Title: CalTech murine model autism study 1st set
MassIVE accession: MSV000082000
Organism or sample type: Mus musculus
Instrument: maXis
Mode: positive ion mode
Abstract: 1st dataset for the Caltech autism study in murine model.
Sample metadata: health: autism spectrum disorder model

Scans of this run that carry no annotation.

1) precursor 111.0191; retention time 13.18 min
Minor, 5-20%: 100.0779 104.9511 107.0162 99.0092 98.0022
Major, 20-50%: 97.0074 109.0158 83.9967
Dominant, 50-100%: 88.0030 78.9981 100.0118

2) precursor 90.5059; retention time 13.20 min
Minor, 5-20%: 78.9976 87.0101
Dominant, 50-100%: 88.0028

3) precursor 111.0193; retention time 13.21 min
Trace, 0-5%: 98.9969 99.9972
Minor, 5-20%: 109.0187 79.9975 88.9997 111.0195 93.9986
Major, 20-50%: 106.0129 100.0143 78.9980 83.9973 98.0028
Dominant, 50-100%: 97.0091 88.0034

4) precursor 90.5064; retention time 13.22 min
Minor, 5-20%: 88.5031 90.5073 83.9947
Major, 20-50%: 78.9992
Dominant, 50-100%: 88.0030

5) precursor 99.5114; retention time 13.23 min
Minor, 5-20%: 89.9958 92.9493
Major, 20-50%: 78.9976 88.9987 83.9958 98.0008
Dominant, 50-100%: 88.0039 97.0094

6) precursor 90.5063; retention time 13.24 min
Minor, 5-20%: 79.9973 83.9949 87.0068
Major, 20-50%: 78.9983
Dominant, 50-100%: 88.0030

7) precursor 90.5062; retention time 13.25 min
Minor, 5-20%: 83.9974
Major, 20-50%: 78.9985
Dominant, 50-100%: 88.0036

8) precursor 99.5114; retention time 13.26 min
Minor, 5-20%: 83.9964 92.9991 90.0003 89.0015 80.9931 93.9976 77.9961 79.9972
Major, 20-50%: 98.0039 78.9985
Dominant, 50-100%: 97.0090 88.0036

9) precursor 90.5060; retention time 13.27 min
Minor, 5-20%: 83.9964 89.0016 87.0069
Major, 20-50%: 78.9973
Dominant, 50-100%: 88.0035

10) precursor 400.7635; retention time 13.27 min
Minor, 5-20%: 390.7542 371.7455 294.1573 378.7521 391.2546
Major, 20-50%: 371.2477 390.2582 380.2492 389.7545 380.7523 381.2498 372.2437
Dominant, 50-100%: 389.2557 184.0720

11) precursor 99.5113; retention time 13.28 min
Trace, 0-5%: 81.0164 93.0014
Minor, 5-20%: 87.0024 84.9930 79.9955 91.0024 87.9707
Major, 20-50%: 89.0008 98.0053
Dominant, 50-100%: 88.0028 97.0087 78.9979

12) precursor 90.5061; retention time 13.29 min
Minor, 5-20%: 83.9970 87.0022 89.0011 79.9963
Major, 20-50%: 78.9986
Dominant, 50-100%: 88.0035

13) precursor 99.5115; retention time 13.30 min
Minor, 5-20%: 83.9960 93.0012 98.0042 87.0035 96.0077 74.9359
Major, 20-50%: 89.0008 78.9988
Dominant, 50-100%: 97.0086 88.0035

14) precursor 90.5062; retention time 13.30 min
Minor, 5-20%: 88.9991 77.9980
Major, 20-50%: 87.0031 78.9980
Dominant, 50-100%: 88.0034

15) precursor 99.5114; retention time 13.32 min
Trace, 0-5%: 89.9608 95.9969 84.9442
Minor, 5-20%: 79.9948 96.0098 83.9935
Major, 20-50%: 98.0065 78.9998 77.9967
Dominant, 50-100%: 97.0079 88.0031 89.0008 87.0051

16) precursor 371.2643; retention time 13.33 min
Minor, 5-20%: 362.7611 184.0732 198.9686 154.9401 258.0401 180.9585 86.0961 362.2617 104.1015 240.0279 367.9154
Major, 20-50%: 162.9449 264.2673
Dominant, 50-100%: 371.2672

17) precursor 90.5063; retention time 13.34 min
Trace, 0-5%: 83.9957
Minor, 5-20%: 78.9986 82.9946 89.0029
Major, 20-50%: 77.9977
Dominant, 50-100%: 87.0033 88.0030

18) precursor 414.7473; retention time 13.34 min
Minor, 5-20%: 162.9462 414.7444 362.7618 380.7743 180.9581 392.2550 372.2643 136.9309
Major, 20-50%: 367.1927 362.2613 380.2679 391.7553
Dominant, 50-100%: 371.2643 371.7658

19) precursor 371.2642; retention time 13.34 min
Trace, 0-5%: 265.2731 136.9306 198.9639 248.1434 240.0303 351.9066 200.0432
Minor, 5-20%: 180.9553 264.2716 362.7613 258.0395
Major, 20-50%: 362.2640 162.9456
Dominant, 50-100%: 371.2637

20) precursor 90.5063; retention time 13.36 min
Minor, 5-20%: 82.9955 79.0180
Major, 20-50%: 88.0035 77.9975 78.9979
Dominant, 50-100%: 87.0032

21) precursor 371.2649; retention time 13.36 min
Trace, 0-5%: 118.9183 184.0734 265.2700 198.9643 252.1486 240.0253 294.2072 172.9518
Minor, 5-20%: 362.2584 162.9456 264.2728 180.9615 362.7568
Dominant, 50-100%: 371.2660

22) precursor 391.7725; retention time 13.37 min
Trace, 0-5%: 258.0385
Minor, 5-20%: 362.7612 264.2722 180.9557 372.2639 162.9470 380.7722 118.9185 136.9289 198.9695
Major, 20-50%: 362.2580 371.7645 380.2699
Dominant, 50-100%: 371.2646

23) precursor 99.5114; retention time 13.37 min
Minor, 5-20%: 82.9959 78.9986 77.9984 88.9997 83.9983 97.9856 83.0112 90.9665 85.9896
Major, 20-50%: 98.0051 97.0099 96.0081
Dominant, 50-100%: 87.0037 88.0032

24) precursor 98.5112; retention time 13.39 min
Trace, 0-5%: 95.0269
Minor, 5-20%: 78.9961 90.0057 88.0199 95.0101 79.9952 84.9921
Major, 20-50%: 77.9991 96.0080 89.0009
Dominant, 50-100%: 87.0034 97.0089 88.0033

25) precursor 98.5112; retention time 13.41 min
Minor, 5-20%: 93.0014 88.0030 90.9465 95.0116 83.9983 82.9974 89.1249 76.9980 96.0001 89.9395 88.0218
Major, 20-50%: 97.0066 77.9954
Dominant, 50-100%: 87.0031

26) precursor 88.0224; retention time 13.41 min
Major, 20-50%: 86.0244
Dominant, 50-100%: 77.9984 86.0044

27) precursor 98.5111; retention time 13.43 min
Minor, 5-20%: 82.9967 86.9704 76.9986 78.9966 79.0189 86.0044 90.9457 86.0251 95.0105
Major, 20-50%: 77.9987 96.0089 97.0106
Dominant, 50-100%: 87.0029 88.0037

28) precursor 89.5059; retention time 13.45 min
Trace, 0-5%: 88.0047
Minor, 5-20%: 82.9964 86.0055
Major, 20-50%: 77.9984
Dominant, 50-100%: 87.0031

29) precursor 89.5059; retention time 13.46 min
Minor, 5-20%: 82.9959 86.0058
Major, 20-50%: 77.9978
Dominant, 50-100%: 87.0032

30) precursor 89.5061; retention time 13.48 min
Minor, 5-20%: 82.9957 86.0060
Major, 20-50%: 77.9979
Dominant, 50-100%: 87.0034
